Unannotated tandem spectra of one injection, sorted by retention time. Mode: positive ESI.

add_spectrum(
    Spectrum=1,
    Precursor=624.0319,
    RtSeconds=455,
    peaks=[(331.9521,3),(393.9677,4),(413.9753,3),(455.9849,4),(475.9920,3),(477.9879,5),(540.0038,16),(558.0167,5),(622.0289,100),(624.0338,3)]
)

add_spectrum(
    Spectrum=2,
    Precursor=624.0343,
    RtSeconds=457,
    peaks=[(393.9706,4),(413.9740,2),(455.9851,3),(475.9926,4),(477.9885,5),(540.0050,14),(541.0082,2),(558.0142,5),(622.0293,100),(624.0316,3)]
)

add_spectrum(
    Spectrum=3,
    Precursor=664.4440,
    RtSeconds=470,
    peaks=[(81.0122,6),(129.9686,7),(133.9760,5),(141.0875,6),(151.1416,5),(155.0125,5),(166.0980,5),(182.1139,8),(184.0709,100),(185.0735,17),(222.9140,5),(251.0223,7),(256.9745,6),(266.0550,5),(282.1291,7),(298.2762,5),(329.1431,5),(331.9619,6),(337.1793,6),(349.2724,5),(359.2464,6),(376.1073,5),(377.1720,5),(385.1897,5),(394.2029,5),(401.1596,5),(439.1270,5),(445.1708,7),(469.1433,7),(481.3789,32),(482.3826,9),(521.3723,5),(565.3251,6),(599.2768,6),(622.0217,30),(623.0250,7)]
)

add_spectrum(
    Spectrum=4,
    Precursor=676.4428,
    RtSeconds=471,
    peaks=[(97.0977,10),(107.0578,10),(126.0979,8),(158.9624,8),(161.0518,10),(184.0719,100),(185.0754,16),(186.0788,8),(196.1682,8),(198.1471,8),(217.9942,9),(250.0404,11),(281.1183,10),(284.8097,9),(302.1370,9),(305.9739,8),(313.2769,9),(370.9403,9),(378.9847,8),(380.8328,9),(398.9649,8),(411.1341,8),(413.1963,8),(413.9158,8),(428.1704,8),(429.2611,9),(451.2179,8),(457.1316,9),(470.8886,11),(478.7978,9),(504.9420,9),(522.7076,8),(537.4180,10),(549.5707,8),(629.1826,8),(676.4424,11)]
)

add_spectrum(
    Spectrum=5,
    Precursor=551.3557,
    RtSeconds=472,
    peaks=[(113.9753,36),(127.9915,23),(129.9697,25),(141.9702,22),(142.0055,57),(143.9862,18),(154.0070,18),(159.9809,18),(166.0168,16),(170.0007,50),(174.9870,15),(183.1360,24),(184.0173,35),(188.0098,66),(197.0270,14),(198.0303,22),(199.0400,14),(202.0264,55),(212.0490,14),(267.1608,24),(281.1220,23),(282.1240,100),(283.1317,44),(301.1427,33),(302.1430,19),(303.1792,18),(317.1599,14),(319.1509,39),(337.1706,24),(376.1766,14),(383.1803,18),(401.1914,21),(471.3502,15),(509.2738,31),(510.2821,26),(551.3478,15)]
)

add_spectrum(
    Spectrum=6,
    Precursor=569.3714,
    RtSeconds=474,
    peaks=[(48.0013,35),(119.0904,34),(157.9606,38),(159.0001,36),(184.0031,32),(184.0738,54),(186.0017,32),(188.0082,82),(191.1552,38),(202.0306,55),(277.0268,32),(278.2125,32),(280.1189,36),(282.1235,100),(283.1309,68),(301.1473,34),(319.1559,56),(327.2091,34),(327.7594,44),(343.2201,41),(350.1730,60),(355.2525,38),(380.2472,39),(397.2001,34),(401.1930,37),(419.1813,54),(422.1538,36),(436.2620,32),(438.1905,36),(455.2723,39),(482.0135,33),(509.2744,69),(531.2583,74),(566.3332,33),(566.3994,32),(569.3764,35)]
)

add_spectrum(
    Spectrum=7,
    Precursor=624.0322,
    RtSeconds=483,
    peaks=[(393.9688,3),(413.9758,3),(415.9708,2),(455.9861,3),(475.9916,3),(477.9870,6),(540.0055,13),(558.0161,5),(622.0285,100),(624.0322,3)]
)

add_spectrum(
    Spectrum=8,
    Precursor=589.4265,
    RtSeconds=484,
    peaks=[(149.0998,9),(159.9681,9),(163.1058,9),(165.0945,9),(175.9773,9),(178.0852,10),(183.0290,11),(190.9877,10),(209.0825,9),(280.9880,9),(291.2289,9),(295.1899,10),(301.1367,17),(301.9502,9),(304.2625,11),(306.2519,10),(307.2127,11),(331.8568,9),(337.8000,9),(341.2356,10),(378.7334,9),(383.3507,12),(417.2227,9),(424.2027,9),(452.9640,10),(457.7827,9),(478.6811,9),(496.5052,13),(504.0901,10),(511.7101,9),(513.0330,11),(535.2027,10),(537.7072,9),(558.0104,9),(587.4254,10),(589.4272,100)]
)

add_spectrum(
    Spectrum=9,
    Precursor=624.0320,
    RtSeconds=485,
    peaks=[(331.9535,2),(393.9692,4),(413.9777,3),(415.9710,2),(455.9857,3),(475.9937,4),(477.9886,7),(540.0048,15),(558.0174,5),(622.0286,100),(624.0352,3)]
)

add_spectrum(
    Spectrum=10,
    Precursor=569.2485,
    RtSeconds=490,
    peaks=[(59.9722,10),(119.0879,11),(183.1231,11),(184.0739,11),(199.0231,11),(205.1633,12),(213.1345,11),(228.0262,11),(253.1265,12),(258.9374,10),(259.1773,13),(263.1380,11),(265.0342,13),(309.1801,15),(310.1835,16),(310.2338,12),(313.0093,10),(323.9024,11),(365.2416,30),(366.2486,17),(367.7125,10),(368.0060,11),(377.3034,13),(393.3117,10),(408.3117,10),(411.2110,12),(417.2145,11),(419.1837,23),(445.7881,11),(454.2467,10),(466.6587,10),(481.7607,10),(494.2610,15),(533.3281,12),(550.3362,12),(569.2514,100)]
)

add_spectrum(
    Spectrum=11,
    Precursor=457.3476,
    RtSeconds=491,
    peaks=[(96.0478,7),(103.0538,9),(115.9634,7),(129.9879,7),(137.0945,7),(144.0081,9),(145.1051,7),(157.0825,7),(159.0267,9),(160.0033,8),(174.9004,10),(180.9989,8),(184.0205,8),(184.0739,7),(187.0769,7),(215.0570,9),(219.9732,7),(226.9529,8),(233.8622,8),(234.8969,9),(249.0853,7),(250.8955,10),(281.7782,8),(310.8923,8),(329.1609,8),(333.2233,7),(355.8599,7),(357.7072,9),(368.8950,8),(391.1347,7),(406.1318,8),(416.8532,9),(432.8395,8),(438.8068,7),(445.8384,8),(457.3470,100)]
)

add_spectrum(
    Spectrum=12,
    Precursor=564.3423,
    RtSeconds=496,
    peaks=[(64.0190,3),(74.0215,5),(95.0879,4),(119.0814,4),(135.0795,3),(143.1222,4),(161.1343,3),(162.1021,4),(201.1685,4),(203.1417,7),(217.1575,13),(218.1624,8),(218.2461,4),(219.1736,100),(220.1786,14),(255.0308,4),(260.1648,24),(261.1667,7),(301.1425,4),(303.1689,5),(309.1704,4),(336.9275,4),(346.1763,14),(347.1779,10),(347.9771,4),(368.3493,3),(399.7319,4),(410.2724,4),(419.0844,4),(420.1186,4),(422.8201,4),(423.3407,4),(424.3474,3),(430.3247,3),(478.1594,4),(490.1608,4)]
)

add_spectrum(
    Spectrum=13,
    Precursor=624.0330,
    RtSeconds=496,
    peaks=[(331.9548,2),(393.9690,4),(413.9765,2),(415.9691,2),(455.9856,2),(475.9925,3),(477.9875,5),(540.0040,14),(541.0067,2),(558.0134,5),(622.0285,100),(624.0332,3)]
)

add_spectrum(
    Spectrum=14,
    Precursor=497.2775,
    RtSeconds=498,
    peaks=[(81.8939,9),(105.0692,11),(111.1239,12),(115.9660,9),(168.0010,9),(181.1541,10),(183.0398,11),(184.0749,15),(188.0788,12),(199.0372,10),(220.1418,10),(226.9140,10),(229.1563,9),(247.1566,12),(292.1354,10),(295.1397,10),(296.0863,10),(300.1051,11),(309.1285,10),(312.2678,9),(313.1501,9),(331.7483,9),(336.0160,10),(338.9848,9),(351.2665,9),(352.9337,9),(363.7249,10),(365.1783,9),(378.4240,10),(390.6789,9),(437.1013,9),(441.2111,22),(442.2321,14),(447.7755,10),(466.9379,10),(497.2776,100)]
)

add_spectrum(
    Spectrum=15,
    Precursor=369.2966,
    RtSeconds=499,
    peaks=[(97.1027,10),(100.9738,11),(114.9617,10),(119.0880,10),(124.0851,10),(133.0679,10),(135.1165,11),(144.9879,13),(147.1235,11),(150.0626,9),(151.0040,10),(151.1427,16),(159.9665,15),(161.1368,12),(170.9932,13),(171.0653,11),(175.0662,10),(183.0614,10),(190.9877,9),(196.0201,11),(202.9600,11),(216.0639,11),(221.2281,10),(256.9964,10),(270.0249,9),(272.8314,10),(284.8263,10),(288.8932,10),(289.9448,11),(291.2935,9),(297.0175,10),(311.8571,10),(323.2018,9),(343.8330,14),(344.1869,11),(369.2974,100)]
)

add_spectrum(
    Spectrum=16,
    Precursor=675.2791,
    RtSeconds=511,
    peaks=[(105.0773,6),(122.1090,9),(133.0312,8),(151.1505,7),(163.1211,7),(164.8009,8),(167.0850,8),(179.0653,6),(179.0999,6),(181.1220,7),(184.0728,74),(185.1407,6),(196.0534,6),(199.0316,6),(211.1311,7),(255.0816,6),(261.1491,8),(282.8504,6),(283.9580,6),(289.0823,7),(321.1395,7),(327.2421,6),(334.0621,7),(337.3047,8),(347.2137,8),(368.7310,6),(407.1581,8),(409.1765,15),(453.1291,6),(471.1341,9),(526.3962,7),(529.8130,6),(541.1421,6),(556.1620,7),(673.2888,6),(675.2824,100)]
)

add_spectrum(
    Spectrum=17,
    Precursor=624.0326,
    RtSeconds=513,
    peaks=[(393.9694,4),(413.9757,3),(455.9870,3),(475.9915,3),(477.9888,5),(540.0052,12),(558.0146,4),(622.0286,100),(624.0325,2)]
)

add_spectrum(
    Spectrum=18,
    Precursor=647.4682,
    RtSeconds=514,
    peaks=[(89.1102,13),(123.1127,11),(138.0107,11),(147.1210,12),(164.8775,15),(167.0053,16),(169.1003,12),(179.0228,12),(209.0854,11),(263.1187,10),(291.0865,11),(336.0560,10),(337.2158,11),(338.2057,12),(339.2080,9),(343.1912,19),(344.1973,12),(353.2549,11),(362.2290,11),(380.1893,13),(417.3283,11),(443.2317,11),(448.1078,11),(459.2511,11),(481.8393,10),(483.0808,17),(497.3604,11),(506.4001,13),(509.4088,11),(530.2341,11),(556.4854,10),(587.0978,10),(595.2206,45),(596.2184,12),(607.3489,11),(647.4642,100)]
)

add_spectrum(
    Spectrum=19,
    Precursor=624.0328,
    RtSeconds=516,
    peaks=[(331.9520,2),(393.9697,3),(413.9768,2),(415.9704,2),(455.9872,3),(475.9929,3),(477.9872,6),(540.0054,13),(541.0051,2),(558.0158,4),(622.0286,100),(624.0317,3)]
)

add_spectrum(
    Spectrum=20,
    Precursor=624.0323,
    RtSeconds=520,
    peaks=[(331.9524,2),(351.9589,2),(393.9703,4),(413.9744,3),(415.9717,3),(455.9864,3),(475.9931,3),(477.9881,6),(540.0051,12),(558.0134,5),(622.0288,100),(624.0303,4)]
)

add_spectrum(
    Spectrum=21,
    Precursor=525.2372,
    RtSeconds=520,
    peaks=[(114.9724,4),(132.9762,5),(151.1091,5),(157.0153,5),(163.1125,5),(176.9650,5),(202.9742,5),(204.1142,6),(239.1200,5),(242.0397,6),(257.9261,4),(269.9760,4),(274.2287,4),(280.9615,4),(289.0419,5),(325.9952,6),(331.2164,5),(339.2030,5),(341.2973,9),(342.8018,4),(372.7153,5),(373.1222,5),(375.0406,6),(380.2515,6),(381.1319,6),(391.1624,12),(392.1577,4),(418.0435,4),(424.2439,4),(428.0970,5),(438.7529,5),(439.2819,5),(471.8562,4),(479.3035,6),(523.5454,5),(525.2345,100)]
)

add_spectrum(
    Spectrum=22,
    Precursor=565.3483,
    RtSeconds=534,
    peaks=[(73.9001,9),(100.9018,7),(136.0005,8),(147.0053,7),(147.0824,14),(149.0537,8),(160.1265,7),(163.1111,52),(189.1228,7),(198.9979,7),(203.1418,100),(203.2460,7),(204.1432,9),(205.1463,7),(215.0395,7),(219.1754,93),(220.1767,43),(221.1737,11),(259.0782,8),(260.1674,14),(261.1620,7),(284.1523,8),(300.1085,10),(310.2723,8),(332.1565,44),(332.2118,7),(333.1605,14),(352.7955,9),(375.7722,7),(409.0936,7),(425.8091,8),(478.7594,8),(502.3110,8),(503.3317,8),(550.3232,19),(551.3281,25)]
)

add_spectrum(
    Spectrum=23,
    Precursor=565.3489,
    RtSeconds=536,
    peaks=[(105.0712,12),(156.0454,11),(163.1108,43),(175.1477,10),(177.0151,12),(177.9950,11),(184.0712,11),(203.1424,83),(204.1462,12),(205.1577,10),(219.1732,100),(220.1790,18),(221.1837,10),(253.1234,12),(258.9182,11),(263.1220,12),(271.9423,10),(286.7550,10),(287.1793,12),(296.1753,11),(299.1933,10),(327.0206,11),(332.1563,31),(340.8979,12),(346.0406,10),(366.7831,11),(372.2010,12),(379.1165,12),(403.0823,10),(421.0766,10),(494.1384,11),(502.0616,12),(550.3287,27),(551.3301,10),(562.4160,11),(563.4564,10)]
)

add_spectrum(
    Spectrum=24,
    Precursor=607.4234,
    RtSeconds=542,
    peaks=[(113.9784,17),(115.9570,15),(127.9917,23),(128.9656,33),(129.9724,18),(139.9908,16),(141.9694,27),(142.0079,52),(155.9891,15),(159.9801,16),(170.0017,53),(173.9958,18),(184.0177,38),(188.0132,20),(191.0177,18),(193.1169,17),(198.0317,37),(202.0298,26),(212.0471,22),(240.0794,19),(254.0958,21),(254.1280,15),(308.1529,18),(310.1565,100),(311.1624,58),(312.1689,33),(313.1681,16),(327.1600,16),(329.1743,36),(330.1772,20),(331.1748,16),(346.1881,24),(347.1900,43),(348.1873,20),(351.2279,53),(607.4187,36)]
)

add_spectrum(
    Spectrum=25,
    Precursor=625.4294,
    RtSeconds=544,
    peaks=[(245.9321,2),(331.9488,3),(393.9662,5),(415.9684,4),(416.9630,2),(455.9826,4),(475.9865,3),(477.9836,8),(478.9838,2),(540.0003,16),(541.0020,6),(558.0100,6),(559.0129,2),(622.0234,100),(623.0255,38)]
)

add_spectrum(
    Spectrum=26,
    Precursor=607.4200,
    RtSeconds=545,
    peaks=[(113.9768,23),(115.9524,31),(127.9902,38),(129.9724,21),(133.9647,44),(159.9790,34),(170.0012,100),(179.1026,24),(182.0176,21),(184.0166,72),(185.0151,24),(188.0108,48),(197.0549,23),(198.0287,49),(212.0491,39),(226.0639,39),(257.1533,24),(268.1117,25),(293.1529,20),(308.1422,31),(310.1596,79),(311.1612,55),(312.1716,54),(313.1638,31),(317.0991,32),(327.1530,21),(328.1796,33),(329.1740,88),(331.1797,36),(347.1830,49),(348.1931,30),(351.2226,27),(365.1983,23),(386.1661,21),(412.2203,38),(605.3259,26)]
)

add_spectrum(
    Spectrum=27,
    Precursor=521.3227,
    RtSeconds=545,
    peaks=[(115.0426,3),(171.1302,2),(179.1114,3),(184.0253,3),(184.0702,4),(189.0039,2),(243.0394,2),(263.0606,2),(279.2280,3),(285.0328,3),(298.6982,2),(307.1603,3),(313.0990,3),(314.0264,2),(327.2127,2),(339.1904,2),(363.1601,3),(364.2367,2),(377.1566,3),(377.2432,2),(413.1410,5),(417.1819,2),(419.2144,2),(431.3849,3),(434.1042,3),(449.2360,2),(458.2462,3),(464.0728,2),(479.0811,2),(479.1681,2),(481.2851,2),(501.3846,3),(514.3302,3),(519.2568,4),(519.4021,3),(521.3218,100)]
)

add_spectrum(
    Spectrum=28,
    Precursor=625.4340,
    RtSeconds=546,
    peaks=[(269.9352,3),(290.9277,3),(331.9517,3),(333.9453,2),(393.9679,5),(413.9759,4),(415.9709,5),(455.9881,5),(475.9917,5),(476.9896,2),(477.9886,10),(478.9915,2),(540.0054,12),(541.0063,5),(558.0131,6),(559.0142,3),(622.0281,100),(623.0305,39)]
)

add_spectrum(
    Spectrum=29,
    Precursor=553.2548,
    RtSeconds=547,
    peaks=[(94.0267,2),(109.0591,2),(123.0443,3),(140.0686,4),(144.0535,2),(151.1090,3),(153.1660,2),(161.0081,2),(196.1258,2),(218.0876,2),(222.8957,2),(227.0338,2),(229.1201,2),(239.0799,2),(245.1015,2),(248.0918,2),(267.8408,2),(286.1125,2),(295.1898,3),(296.1971,2),(299.1314,3),(303.2365,2),(309.1270,2),(313.1974,4),(331.2162,4),(338.0010,2),(364.3109,2),(379.2094,2),(414.2640,2),(419.1782,11),(455.6884,2),(469.1353,2),(478.3318,2),(479.3337,3),(551.0314,2),(553.2537,100)]
)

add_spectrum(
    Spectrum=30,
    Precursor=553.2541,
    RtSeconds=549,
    peaks=[(45.0314,3),(119.0533,3),(129.9700,3),(131.0919,4),(168.0396,3),(169.0150,3),(172.9867,3),(183.0963,3),(191.0207,3),(223.0144,3),(229.0291,3),(235.2017,3),(247.0441,3),(259.9364,4),(262.1459,3),(266.0643,3),(282.0152,3),(285.1013,3),(303.2296,3),(319.9900,4),(320.0291,3),(331.2139,4),(331.2416,3),(333.9786,3),(340.7144,3),(348.9456,3),(419.1735,16),(420.1856,7),(439.1401,3),(515.9682,3),(527.0486,3),(534.3156,3),(550.1452,3),(550.4487,3),(551.3907,4),(553.2534,100)]
)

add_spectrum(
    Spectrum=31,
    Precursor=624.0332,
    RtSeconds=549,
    peaks=[(393.9701,3),(413.9751,2),(415.9720,2),(455.9864,3),(475.9929,4),(477.9871,5),(540.0050,13),(558.0125,5),(622.0294,100),(624.0316,3)]
)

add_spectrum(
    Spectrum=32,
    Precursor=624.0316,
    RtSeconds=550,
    peaks=[(331.9541,2),(393.9688,4),(413.9742,3),(415.9706,2),(455.9869,3),(475.9911,3),(477.9879,5),(540.0044,14),(558.0151,4),(622.0288,100),(624.0316,3)]
)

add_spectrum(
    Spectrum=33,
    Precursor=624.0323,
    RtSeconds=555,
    peaks=[(331.9538,2),(393.9684,2),(413.9775,2),(415.9715,2),(455.9868,3),(475.9904,4),(477.9882,7),(540.0057,13),(541.0090,2),(558.0151,5),(622.0289,100),(624.0309,3)]
)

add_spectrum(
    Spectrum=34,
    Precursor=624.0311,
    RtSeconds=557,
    peaks=[(331.9539,3),(393.9695,4),(413.9757,3),(415.9719,2),(455.9867,3),(475.9944,4),(477.9868,7),(540.0043,16),(558.0150,5),(622.0289,100),(624.0364,3)]
)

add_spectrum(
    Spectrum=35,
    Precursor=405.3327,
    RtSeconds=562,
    peaks=[(133.0632,9),(134.9916,10),(136.0746,11),(142.0919,11),(152.9987,10),(161.0004,10),(169.0872,9),(191.9612,11),(196.0143,10),(206.1553,16),(212.2415,9),(221.0210,12),(221.0889,13),(229.1982,10),(234.0627,12),(236.0589,9),(243.0641,11),(249.1102,11),(250.0115,10),(256.1810,12),(273.1530,9),(279.0984,15),(291.0863,10),(293.1009,10),(309.9571,10),(309.9851,13),(321.2076,15),(324.7758,9),(338.8235,10),(339.8085,9),(344.1755,9),(358.2373,11),(363.9142,12),(386.1852,10),(387.2640,12),(405.3335,100)]
)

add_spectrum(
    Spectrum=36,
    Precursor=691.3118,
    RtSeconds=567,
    peaks=[(98.9902,4),(113.0135,4),(129.9700,3),(135.1142,4),(140.9994,4),(149.0926,3),(164.9193,6),(164.9873,4),(184.0721,29),(185.0769,4),(195.0054,6),(197.1237,4),(198.1240,3),(228.1974,4),(238.9620,3),(256.9772,3),(257.1207,4),(261.9529,3),(282.8604,3),(285.1249,4),(369.1815,4),(371.1912,4),(376.7593,4),(425.0835,3),(426.1702,3),(490.2226,3),(509.2850,4),(514.9664,4),(556.6403,3),(619.4647,3),(657.9969,3),(659.6552,4),(689.3096,3),(689.3564,4),(689.5114,4),(691.3115,100)]
)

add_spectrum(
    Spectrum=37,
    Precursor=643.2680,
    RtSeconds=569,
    peaks=[(112.9624,4),(115.9601,16),(133.9754,3),(147.1229,3),(156.9831,7),(160.0528,3),(192.0122,3),(195.9128,13),(205.0193,3),(210.9269,4),(211.2563,3),(211.9253,3),(213.9225,27),(217.1032,3),(231.0578,3),(231.9332,6),(236.9410,16),(253.1331,3),(254.9471,9),(255.0310,3),(256.1655,3),(346.2313,4),(375.1527,7),(391.1483,5),(397.2198,6),(411.2495,3),(423.2388,3),(438.2483,3),(459.2898,3),(466.2811,4),(472.2946,4),(500.2989,3),(584.2767,3),(623.2851,5),(641.2798,3),(643.2663,100)]
)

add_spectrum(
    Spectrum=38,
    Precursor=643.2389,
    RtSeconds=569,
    peaks=[(112.9567,4),(115.9539,11),(156.9766,8),(157.0747,2),(184.0643,2),(192.9078,2),(195.9043,11),(210.9166,2),(211.9141,2),(213.9138,9),(215.9191,2),(231.9237,4),(232.0594,2),(236.9264,11),(237.0885,2),(249.9397,3),(254.9342,2),(286.7957,2),(293.0602,2),(375.1340,3),(376.1411,2),(385.2210,2),(391.1291,4),(396.2140,2),(397.2050,4),(422.2122,2),(423.2168,3),(425.2377,3),(439.2188,2),(453.2365,3),(472.2720,2),(621.2529,3),(622.2474,3),(623.2573,6),(633.5531,2),(643.2371,100)]
)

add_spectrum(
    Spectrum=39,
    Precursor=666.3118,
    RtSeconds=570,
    peaks=[(136.9019,4),(156.9776,4),(161.0868,5),(162.1345,4),(163.1510,5),(176.9715,4),(177.9381,4),(184.0528,4),(228.9210,5),(251.0452,4),(283.8512,4),(310.2296,4),(311.1320,4),(318.9408,4),(324.1481,7),(327.1647,4),(334.8601,4),(347.1628,5),(355.1527,4),(369.3233,5),(370.2292,4),(376.2234,5),(432.0414,6),(485.2661,5),(488.9380,4),(527.1472,4),(548.9775,4),(565.2031,16),(566.2017,6),(589.1083,4),(598.3346,4),(620.5425,5),(621.2568,100),(621.9730,30),(622.2644,40),(623.2678,7)]
)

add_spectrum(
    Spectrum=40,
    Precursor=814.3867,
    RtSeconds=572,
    peaks=[(142.9332,7),(148.0272,6),(164.9139,6),(184.0650,100),(185.0683,15),(193.1858,6),(217.1513,6),(276.0730,13),(277.0808,10),(285.1690,9),(293.2105,7),(294.2939,6),(318.1826,6),(335.1089,6),(367.1284,6),(373.7930,6),(374.0802,9),(382.7618,8),(389.1465,7),(393.1326,6),(426.0814,7),(522.3355,6),(551.1888,6),(578.2180,20),(579.2263,9),(593.2505,7),(594.2261,6),(596.2268,15),(598.2299,5),(622.9246,6),(637.7761,7),(643.2657,7),(646.4849,6),(738.3056,6),(780.4788,6),(814.3776,46)]
)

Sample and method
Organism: Homo sapiens
Mass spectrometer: maXis
Study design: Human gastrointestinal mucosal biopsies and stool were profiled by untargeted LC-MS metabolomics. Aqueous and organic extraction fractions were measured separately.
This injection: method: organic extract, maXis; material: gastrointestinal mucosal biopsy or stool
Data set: Human dataset
MassIVE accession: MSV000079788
